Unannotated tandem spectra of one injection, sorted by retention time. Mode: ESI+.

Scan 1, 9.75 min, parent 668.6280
[81.074,19]  [95.087,31]  [283.267,986]  [284.269,138]  [311.298,1000]  [312.301,164]  [313.304,23]

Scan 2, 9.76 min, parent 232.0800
[67.058,15]  [75.024,14]  [77.041,80]  [89.038,11]  [101.042,16]  [105.036,36]  [105.051,15]  [114.048,12]  [126.039,76]  [149.074,12]  [150.050,96]  [151.057,377]  [151.862,19]  [151.956,37]  [152.060,88]  [154.031,17]  [164.045,13]  [164.063,18]  [166.077,16]  [174.131,10]  [175.053,79]  [175.065,54]  [176.066,1000]  [177.070,474]  [178.066,14]  [178.082,32]  [179.109,10]  [201.066,33]  [202.068,148]  [203.077,508]  [203.213,10]  [204.083,317]  [205.085,34]  [232.081,154]

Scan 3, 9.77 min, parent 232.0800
[77.042,58]  [91.058,18]  [105.037,46]  [108.066,23]  [110.071,31]  [110.078,11]  [119.066,12]  [122.022,12]  [126.034,25]  [145.093,22]  [150.049,95]  [151.057,352]  [152.063,44]  [154.024,16]  [154.034,17]  [154.072,18]  [157.096,17]  [172.071,11]  [174.048,22]  [175.056,44]  [175.150,25]  [176.065,1000]  [177.070,365]  [178.072,70]  [183.099,14]  [185.108,11]  [201.061,66]  [202.068,188]  [203.075,773]  [204.082,328]  [205.088,29]  [208.106,14]  [213.077,13]  [216.077,12]  [220.083,11]  [232.078,133]

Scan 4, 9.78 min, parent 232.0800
[77.043,36]  [81.045,22]  [93.046,20]  [99.030,19]  [100.023,26]  [105.035,67]  [110.077,39]  [125.043,14]  [126.044,48]  [145.064,14]  [150.050,35]  [150.079,19]  [151.060,379]  [151.868,20]  [152.068,43]  [152.920,21]  [154.033,66]  [158.081,16]  [162.112,24]  [163.052,14]  [165.071,26]  [175.057,55]  [176.066,1000]  [176.148,23]  [177.071,262]  [178.071,118]  [178.111,14]  [184.115,25]  [202.053,30]  [202.073,79]  [203.078,610]  [204.084,149]  [205.089,17]  [214.178,15]  [217.140,22]  [232.083,115]

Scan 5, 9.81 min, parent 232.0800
[66.030,30]  [77.043,31]  [83.064,78]  [91.059,30]  [100.018,22]  [101.025,21]  [102.039,20]  [110.073,20]  [115.057,35]  [117.064,22]  [121.080,21]  [127.052,20]  [132.080,38]  [143.079,45]  [148.085,27]  [150.049,139]  [151.058,514]  [151.863,39]  [152.068,20]  [158.096,47]  [163.089,69]  [165.063,52]  [172.083,36]  [175.053,83]  [175.067,65]  [176.017,22]  [176.063,1000]  [176.089,26]  [177.071,570]  [181.091,27]  [190.065,20]  [202.069,140]  [203.074,417]  [203.198,74]  [204.081,206]  [232.081,61]

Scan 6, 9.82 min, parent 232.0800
[77.041,247]  [78.061,28]  [91.051,36]  [93.048,57]  [100.017,29]  [105.038,80]  [110.074,156]  [126.037,51]  [131.072,42]  [132.062,31]  [151.056,750]  [151.085,42]  [152.057,53]  [162.104,73]  [165.074,54]  [166.076,40]  [174.042,31]  [175.062,131]  [176.066,1000]  [176.126,64]  [177.070,521]  [178.071,82]  [178.087,31]  [189.069,36]  [190.064,36]  [195.101,30]  [199.138,60]  [201.062,53]  [201.074,29]  [202.059,63]  [202.081,202]  [203.076,727]  [203.242,37]  [204.083,312]  [205.090,43]  [232.082,171]

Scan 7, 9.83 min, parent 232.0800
[69.072,35]  [83.068,81]  [91.057,39]  [98.086,62]  [106.036,51]  [106.084,35]  [107.051,38]  [110.074,265]  [110.095,41]  [116.048,74]  [116.066,185]  [121.039,39]  [126.039,36]  [128.063,45]  [131.068,38]  [134.100,39]  [136.847,34]  [142.069,38]  [147.073,36]  [150.047,142]  [151.057,390]  [152.056,114]  [153.067,35]  [169.065,52]  [175.057,70]  [176.067,1000]  [177.074,327]  [193.113,51]  [196.084,35]  [201.057,152]  [202.072,154]  [203.079,713]  [204.085,340]  [205.079,69]  [218.099,73]  [232.077,178]

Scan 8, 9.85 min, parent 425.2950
[79.057,95]  [81.066,78]  [81.073,260]  [91.059,107]  [93.072,230]  [94.068,164]  [95.075,62]  [95.089,252]  [97.053,39]  [98.102,53]  [105.072,234]  [107.090,369]  [109.089,40]  [109.106,182]  [110.099,833]  [111.119,75]  [119.088,81]  [121.103,156]  [123.119,47]  [131.086,56]  [133.103,164]  [135.125,48]  [145.104,68]  [146.102,59]  [147.120,72]  [149.136,89]  [151.078,70]  [159.120,43]  [161.135,91]  [174.134,69]  [187.155,44]  [189.166,68]  [272.209,36]  [336.235,56]  [384.381,40]  [425.290,1000]

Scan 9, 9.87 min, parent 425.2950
[67.056,29]  [79.060,31]  [81.074,148]  [91.057,94]  [93.074,130]  [95.089,203]  [98.101,46]  [103.058,22]  [105.075,64]  [106.077,32]  [107.090,95]  [108.088,37]  [109.104,63]  [110.100,400]  [111.102,42]  [119.091,100]  [121.101,53]  [123.116,30]  [124.120,20]  [133.104,60]  [135.113,30]  [143.088,25]  [145.106,36]  [147.121,73]  [149.135,38]  [151.079,84]  [161.138,32]  [173.135,42]  [175.137,27]  [175.155,20]  [189.168,23]  [215.184,17]  [221.107,21]  [384.365,20]  [400.213,23]  [425.294,1000]

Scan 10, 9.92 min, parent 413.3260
[88.021,11]  [93.039,13]  [103.994,5]  [116.054,16]  [121.034,8]  [124.962,5]  [126.004,20]  [140.103,5]  [149.027,107]  [150.027,12]  [172.124,7]  [194.149,6]  [203.059,11]  [208.041,5]  [209.117,6]  [224.068,12]  [224.085,23]  [226.156,8]  [238.083,7]  [240.102,14]  [257.160,8]  [291.037,5]  [296.128,7]  [300.690,10]  [329.178,5]  [329.208,13]  [330.193,5]  [331.235,5]  [354.220,7]  [383.715,6]  [385.282,7]  [386.262,11]  [396.361,5]  [399.129,9]  [411.421,5]  [413.329,1000]

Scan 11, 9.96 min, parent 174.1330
[74.024,16]  [77.041,131]  [79.056,33]  [89.041,48]  [90.048,29]  [91.056,306]  [92.062,30]  [103.056,113]  [104.055,17]  [105.070,24]  [106.068,102]  [115.056,176]  [116.059,52]  [117.060,400]  [118.067,210]  [119.072,32]  [127.056,60]  [128.060,64]  [130.068,538]  [131.071,78]  [132.084,241]  [133.086,15]  [134.820,31]  [140.054,17]  [141.072,38]  [142.073,58]  [143.076,302]  [144.084,1000]  [145.088,143]  [146.092,18]  [151.052,18]  [156.089,15]  [157.104,21]  [158.100,411]  [159.106,93]  [174.135,64]

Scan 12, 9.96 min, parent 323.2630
[69.072,80]  [79.058,199]  [81.072,210]  [91.058,238]  [93.074,178]  [95.088,281]  [103.972,117]  [105.072,55]  [106.072,61]  [107.087,393]  [109.067,56]  [109.080,94]  [109.105,236]  [111.088,84]  [120.972,194]  [121.100,152]  [122.970,101]  [123.083,377]  [124.088,63]  [129.986,212]  [130.989,108]  [137.102,102]  [138.049,55]  [140.125,77]  [147.006,81]  [149.107,97]  [149.136,56]  [167.149,86]  [173.130,58]  [179.147,145]  [180.142,106]  [188.028,1000]  [189.031,107]  [190.026,74]  [205.011,64]  [235.169,72]

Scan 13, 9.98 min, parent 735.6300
[116.073,228]  [121.104,10]  [139.124,32]  [140.110,733]  [141.113,36]  [142.124,13]  [158.084,13]  [167.121,35]  [168.105,21]  [183.116,11]  [185.132,895]  [186.134,65]  [203.142,334]  [204.146,23]  [211.112,35]  [229.122,46]  [237.223,32]  [254.249,19]  [306.281,23]  [308.296,17]  [352.288,642]  [353.290,104]  [370.299,37]  [403.334,67]  [404.336,12]  [421.344,148]  [422.347,25]  [439.356,1000]  [440.359,250]  [441.362,19]  [457.366,510]  [458.371,97]  [735.627,358]

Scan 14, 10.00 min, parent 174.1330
[65.038,20]  [77.042,52]  [79.054,19]  [81.074,22]  [90.050,19]  [91.056,330]  [94.065,39]  [103.059,40]  [105.073,65]  [106.067,120]  [108.069,25]  [115.056,131]  [116.058,44]  [117.060,454]  [118.068,191]  [119.075,21]  [119.085,19]  [127.055,127]  [128.056,53]  [129.066,20]  [130.067,552]  [131.071,75]  [132.083,182]  [133.084,43]  [141.070,36]  [142.067,20]  [142.075,30]  [142.082,17]  [143.076,216]  [144.083,1000]  [145.093,123]  [148.008,14]  [153.068,18]  [157.093,55]  [158.099,520]  [159.105,81]

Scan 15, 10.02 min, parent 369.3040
[106.076,17]  [119.088,20]  [121.074,20]  [131.090,37]  [132.083,47]  [135.101,22]  [136.124,18]  [157.108,21]  [158.106,56]  [171.106,115]  [175.142,22]  [183.110,17]  [186.133,34]  [187.050,19]  [198.135,33]  [199.058,19]  [205.055,17]  [223.143,22]  [267.934,19]  [273.175,38]  [280.175,26]  [284.111,34]  [289.133,19]  [297.145,22]  [308.087,24]  [311.290,20]  [312.109,18]  [317.205,22]  [325.168,24]  [339.198,19]  [341.205,66]  [344.037,18]  [348.216,28]  [353.210,75]  [355.215,56]  [369.299,1000]

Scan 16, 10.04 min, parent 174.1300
[77.041,86]  [79.057,16]  [89.041,30]  [90.050,46]  [91.057,325]  [92.062,22]  [93.059,34]  [103.058,95]  [105.071,18]  [106.067,76]  [107.068,13]  [115.058,174]  [116.050,15]  [116.063,34]  [117.060,434]  [118.068,191]  [119.068,25]  [120.085,14]  [127.058,116]  [128.058,70]  [129.063,18]  [130.068,514]  [131.073,114]  [132.084,162]  [133.088,15]  [140.052,12]  [141.070,30]  [142.068,33]  [143.076,213]  [144.084,1000]  [145.089,179]  [146.097,45]  [156.083,17]  [158.099,407]  [159.106,152]  [174.132,23]

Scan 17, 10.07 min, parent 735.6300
[70.068,85]  [81.074,30]  [97.106,43]  [107.087,29]  [116.073,700]  [121.100,67]  [122.098,34]  [139.127,44]  [140.110,907]  [141.113,40]  [142.123,43]  [158.083,42]  [168.106,33]  [174.130,30]  [183.116,40]  [185.132,1000]  [186.118,30]  [186.135,76]  [203.142,490]  [204.145,62]  [211.107,38]  [212.072,34]  [229.125,71]  [237.230,28]  [352.289,634]  [353.291,157]  [370.294,64]  [379.333,28]  [403.334,107]  [421.350,181]  [422.346,54]  [439.359,984]  [440.362,268]  [457.367,416]  [458.371,112]  [735.630,564]

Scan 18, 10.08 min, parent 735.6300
[70.068,56]  [81.072,47]  [95.087,73]  [97.104,41]  [114.058,35]  [116.073,552]  [130.088,57]  [135.121,34]  [139.127,50]  [140.109,964]  [141.115,65]  [167.121,55]  [168.103,30]  [168.113,29]  [185.132,876]  [186.135,58]  [203.142,293]  [211.109,94]  [229.122,71]  [237.217,70]  [283.268,31]  [306.289,27]  [352.287,525]  [353.291,167]  [370.294,45]  [403.334,70]  [421.349,197]  [422.354,27]  [439.358,1000]  [440.357,166]  [441.367,51]  [457.365,314]  [458.376,91]  [538.347,41]  [657.671,33]  [735.628,418]

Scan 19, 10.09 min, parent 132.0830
[65.038,163]  [66.046,22]  [75.026,29]  [77.042,104]  [78.044,67]  [79.060,74]  [89.042,458]  [89.063,30]  [90.048,537]  [91.057,221]  [93.058,102]  [97.958,22]  [102.047,24]  [103.053,82]  [105.065,29]  [105.071,87]  [105.077,39]  [106.069,20]  [107.074,27]  [115.059,160]  [116.048,26]  [116.062,21]  [117.060,1000]  [118.056,26]  [118.068,22]  [119.964,21]  [127.058,24]  [130.068,265]  [132.086,90]

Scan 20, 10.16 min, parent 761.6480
[70.069,61]  [88.078,51]  [93.071,39]  [95.089,63]  [109.106,37]  [114.059,27]  [116.073,536]  [117.079,28]  [139.129,62]  [140.110,839]  [141.112,60]  [147.068,50]  [167.122,66]  [168.104,46]  [183.116,35]  [185.131,1000]  [186.135,68]  [203.142,405]  [204.145,60]  [211.112,68]  [229.124,77]  [263.239,33]  [283.054,41]  [332.306,31]  [343.026,27]  [378.305,501]  [379.307,93]  [396.317,56]  [429.352,42]  [447.361,166]  [465.374,962]  [466.378,175]  [483.383,422]  [483.430,29]  [484.391,113]  [761.648,366]

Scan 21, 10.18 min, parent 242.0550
[91.054,61]  [103.056,60]  [128.065,114]  [129.072,93]  [130.071,145]  [141.060,161]  [143.079,75]  [144.083,62]  [151.021,380]  [153.026,67]  [156.083,468]  [157.090,1000]  [158.099,171]  [164.029,364]  [165.037,322]  [167.034,86]  [171.110,88]  [172.112,413]  [173.987,106]  [175.982,94]  [177.035,137]  [178.046,94]  [185.987,122]  [187.984,118]  [191.049,65]  [192.059,506]  [193.062,72]  [194.059,189]  [206.077,97]  [207.088,113]  [212.008,341]  [212.998,64]  [213.011,134]  [214.001,293]  [226.021,299]  [228.021,81]

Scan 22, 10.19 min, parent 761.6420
[70.068,46]  [73.049,37]  [88.075,32]  [109.105,43]  [114.055,42]  [116.073,681]  [139.122,61]  [140.110,791]  [141.112,49]  [147.070,36]  [167.121,62]  [185.131,818]  [186.135,53]  [203.144,358]  [211.111,64]  [221.089,44]  [229.119,45]  [229.152,47]  [263.237,43]  [281.057,91]  [282.054,64]  [283.057,53]  [332.305,36]  [378.305,453]  [379.308,80]  [386.177,31]  [396.324,37]  [429.354,54]  [447.364,151]  [448.361,32]  [465.375,1000]  [466.379,185]  [467.377,43]  [483.384,349]  [484.392,70]  [761.643,342]

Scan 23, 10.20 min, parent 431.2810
[79.055,15]  [93.072,11]  [95.095,20]  [105.067,53]  [108.080,16]  [112.048,15]  [118.068,17]  [129.033,10]  [134.061,24]  [139.001,16]  [144.092,11]  [145.089,11]  [172.084,14]  [174.089,11]  [180.980,13]  [185.127,11]  [186.090,11]  [200.140,19]  [214.162,24]  [218.196,28]  [231.100,11]  [251.158,11]  [287.166,141]  [287.304,15]  [288.154,11]  [288.176,16]  [313.082,18]  [342.216,10]  [343.379,39]  [355.221,21]  [369.237,18]  [377.276,24]  [387.267,20]  [403.233,15]  [422.329,20]  [431.280,1000]

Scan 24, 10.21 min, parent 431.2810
[91.062,8]  [106.065,10]  [108.085,15]  [123.001,10]  [132.083,15]  [136.976,12]  [137.138,9]  [138.989,17]  [146.992,10]  [155.090,9]  [158.100,13]  [159.099,8]  [168.066,8]  [174.134,35]  [178.128,10]  [194.140,8]  [199.136,15]  [214.160,50]  [215.172,11]  [233.034,9]  [256.065,12]  [262.118,10]  [287.169,195]  [288.166,51]  [295.229,8]  [302.071,11]  [305.169,21]  [322.088,33]  [329.226,9]  [345.227,11]  [356.232,17]  [384.094,10]  [387.205,9]  [388.198,17]  [408.259,9]  [431.279,1000]

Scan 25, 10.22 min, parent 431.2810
[108.089,7]  [142.186,10]  [146.103,10]  [158.099,17]  [167.997,10]  [174.132,10]  [187.130,8]  [193.154,10]  [214.171,8]  [218.188,9]  [241.152,12]  [252.152,8]  [272.695,8]  [275.135,6]  [287.163,222]  [288.165,19]  [331.143,12]  [339.181,6]  [423.039,5]  [431.282,1000]

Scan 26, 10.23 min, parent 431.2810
[81.071,5]  [105.073,6]  [110.974,6]  [120.085,9]  [120.981,8]  [125.102,6]  [134.089,10]  [138.989,22]  [145.090,9]  [149.029,9]  [161.135,9]  [196.121,6]  [210.166,11]  [229.063,11]  [229.120,28]  [245.113,13]  [245.128,13]  [247.138,9]  [287.166,246]  [288.170,22]  [288.187,8]  [326.964,7]  [371.247,6]  [394.197,12]  [431.281,1000]

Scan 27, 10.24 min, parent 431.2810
[132.084,6]  [134.108,6]  [138.987,6]  [186.129,11]  [199.145,10]  [214.159,5]  [229.119,5]  [245.117,9]  [247.133,8]  [251.057,7]  [287.166,260]  [287.209,8]  [288.166,20]  [289.175,8]  [320.297,7]  [349.225,11]  [362.244,7]  [370.307,13]  [431.278,1000]

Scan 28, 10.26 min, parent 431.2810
[174.092,5]  [174.127,6]  [214.163,6]  [229.119,21]  [245.110,6]  [287.165,355]  [288.167,55]  [289.172,10]  [431.280,1000]

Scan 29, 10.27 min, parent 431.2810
[91.057,24]  [229.127,15]  [287.166,400]  [288.169,56]  [431.282,1000]

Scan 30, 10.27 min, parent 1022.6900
[86.099,527]  [185.160,112]  [199.186,539]  [200.185,130]  [201.127,302]  [209.193,116]  [213.165,181]  [227.178,824]  [228.185,114]  [229.120,204]  [245.192,233]  [283.207,164]  [296.202,106]  [310.245,107]  [328.191,536]  [328.252,115]  [338.236,1000]  [339.238,171]  [340.266,108]  [342.204,341]  [356.247,750]  [357.315,109]  [413.278,109]  [441.276,459]  [451.323,475]  [455.289,114]  [469.333,683]  [470.330,236]  [509.346,114]  [564.411,182]  [582.409,336]  [587.387,114]  [667.451,123]  [681.482,127]  [685.470,304]  [686.457,162]

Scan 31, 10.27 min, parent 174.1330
[77.040,48]  [79.051,40]  [79.058,49]  [89.043,78]  [90.048,65]  [91.059,339]  [92.064,38]  [94.031,27]  [101.044,90]  [102.042,25]  [103.057,76]  [105.074,31]  [106.071,92]  [114.040,49]  [115.057,224]  [117.060,546]  [118.067,224]  [119.069,58]  [119.082,44]  [121.051,27]  [123.060,27]  [127.059,110]  [128.064,71]  [130.069,367]  [131.070,63]  [131.079,42]  [132.081,113]  [141.070,109]  [141.924,37]  [141.948,26]  [143.074,366]  [144.084,1000]  [146.092,28]  [157.094,52]  [158.099,288]  [159.106,54]

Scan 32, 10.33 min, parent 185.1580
[62.932,1000]  [62.972,347]  [79.055,737]  [93.067,232]  [103.060,232]  [106.904,400]  [108.010,274]  [115.060,263]  [117.071,232]  [122.061,253]  [123.053,937]  [128.057,242]  [141.070,484]  [143.065,589]  [143.076,305]  [144.084,274]  [146.105,295]  [154.067,284]  [154.079,253]  [157.090,758]  [158.104,232]  [159.105,463]  [168.086,242]  [169.087,253]  [170.103,232]  [173.055,242]

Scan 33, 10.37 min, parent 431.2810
[149.025,27]  [229.123,30]  [245.121,7]  [266.083,6]  [287.164,435]  [288.169,80]  [289.172,6]  [300.044,6]  [302.058,6]  [431.280,1000]

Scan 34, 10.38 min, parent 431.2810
[121.031,7]  [149.026,140]  [150.030,6]  [156.023,6]  [229.123,35]  [230.124,6]  [238.088,25]  [242.041,8]  [245.118,8]  [252.070,23]  [258.034,9]  [266.083,41]  [267.087,9]  [273.024,6]  [274.030,8]  [274.067,28]  [286.030,24]  [287.164,463]  [288.031,7]  [288.168,68]  [289.166,9]  [300.046,25]  [301.052,13]  [302.057,34]  [303.058,7]  [304.060,7]  [330.089,11]  [431.279,1000]

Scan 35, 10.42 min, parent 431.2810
[121.031,19]  [137.085,15]  [149.026,642]  [150.028,32]  [156.024,19]  [171.050,24]  [172.054,30]  [198.037,21]  [200.086,14]  [224.075,15]  [229.121,21]  [238.052,15]  [238.089,67]  [239.059,25]  [242.039,24]  [252.069,123]  [258.033,42]  [266.085,207]  [267.091,53]  [273.021,25]  [274.028,28]  [274.066,141]  [275.072,15]  [276.068,27]  [286.030,153]  [287.034,14]  [287.165,397]  [288.029,23]  [288.168,70]  [300.044,108]  [301.053,83]  [302.060,175]  [303.058,43]  [304.061,43]  [330.091,44]  [431.280,1000]

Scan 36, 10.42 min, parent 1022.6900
[86.099,379]  [199.183,601]  [201.127,378]  [209.192,92]  [213.163,112]  [226.218,78]  [227.179,867]  [228.183,78]  [229.122,245]  [245.189,267]  [283.206,129]  [296.197,108]  [310.241,108]  [320.225,89]  [326.247,115]  [328.190,553]  [338.235,1000]  [339.242,145]  [342.206,372]  [356.247,824]  [357.247,111]  [360.216,97]  [395.271,190]  [396.258,110]  [441.274,665]  [442.278,108]  [451.321,395]  [452.328,85]  [455.291,99]  [469.332,715]  [470.337,153]  [554.360,104]  [564.404,147]  [582.417,285]  [685.455,341]  [686.458,91]

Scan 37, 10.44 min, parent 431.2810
[118.067,15]  [121.032,24]  [149.026,575]  [150.027,28]  [156.024,19]  [171.049,20]  [172.055,27]  [182.063,14]  [198.034,17]  [229.122,27]  [238.090,48]  [239.060,17]  [242.036,31]  [248.074,23]  [252.068,107]  [253.073,19]  [266.085,162]  [267.090,35]  [268.019,18]  [274.028,38]  [274.065,109]  [275.067,23]  [276.060,19]  [284.056,14]  [286.029,116]  [287.036,17]  [287.165,342]  [288.027,22]  [288.166,60]  [300.045,139]  [301.051,65]  [302.057,142]  [303.064,19]  [304.059,39]  [330.088,56]  [431.280,1000]

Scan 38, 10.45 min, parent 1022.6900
[84.046,93]  [86.100,436]  [130.053,95]  [199.183,536]  [201.128,414]  [209.193,95]  [213.159,134]  [215.101,94]  [227.178,712]  [229.122,244]  [245.188,118]  [295.243,100]  [310.238,131]  [311.197,93]  [328.191,536]  [328.256,98]  [338.235,1000]  [339.243,119]  [342.210,418]  [356.247,655]  [360.215,145]  [395.267,297]  [396.267,131]  [413.281,100]  [441.276,705]  [442.278,105]  [451.322,334]  [455.292,120]  [469.332,699]  [470.335,152]  [526.356,155]  [554.357,154]  [554.417,109]  [582.419,361]  [685.459,316]  [794.561,102]

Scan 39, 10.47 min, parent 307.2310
[72.049,36]  [77.039,62]  [79.057,47]  [81.072,72]  [83.087,27]  [91.058,91]  [93.072,181]  [94.069,44]  [95.051,96]  [95.087,110]  [96.054,23]  [97.071,20]  [97.105,43]  [105.072,58]  [107.091,34]  [108.061,22]  [109.067,1000]  [109.105,31]  [110.071,93]  [119.089,50]  [121.070,46]  [121.104,25]  [123.084,55]  [123.118,20]  [131.093,47]  [134.099,42]  [135.048,22]  [145.093,56]  [149.104,22]  [159.120,28]  [164.110,22]  [165.132,42]  [172.116,27]  [174.136,26]  [289.223,32]  [291.150,59]

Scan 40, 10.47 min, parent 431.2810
[91.057,38]  [109.057,16]  [134.097,15]  [149.026,299]  [150.034,26]  [156.022,17]  [172.056,17]  [173.045,16]  [194.143,29]  [198.032,20]  [199.127,14]  [200.086,21]  [229.119,18]  [238.090,26]  [239.092,16]  [249.078,18]  [252.072,29]  [258.042,14]  [266.085,86]  [267.090,21]  [274.033,31]  [274.068,27]  [276.071,45]  [284.043,20]  [286.028,56]  [287.040,14]  [287.165,319]  [288.171,74]  [300.046,40]  [301.049,18]  [302.048,25]  [302.063,35]  [388.114,18]  [403.286,24]  [423.100,18]  [431.281,1000]

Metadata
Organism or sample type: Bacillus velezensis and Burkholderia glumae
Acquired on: Xevo G2 Q-Tof
Preparation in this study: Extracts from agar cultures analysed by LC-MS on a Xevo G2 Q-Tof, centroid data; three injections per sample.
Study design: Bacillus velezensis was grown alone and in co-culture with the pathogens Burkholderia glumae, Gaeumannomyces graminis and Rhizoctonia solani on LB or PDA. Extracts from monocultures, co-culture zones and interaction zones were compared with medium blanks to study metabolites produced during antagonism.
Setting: co-culture zone, pathogen side
Treatment: co-culture with B. glumae
Title: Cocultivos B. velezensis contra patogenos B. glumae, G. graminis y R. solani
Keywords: coculture
Repository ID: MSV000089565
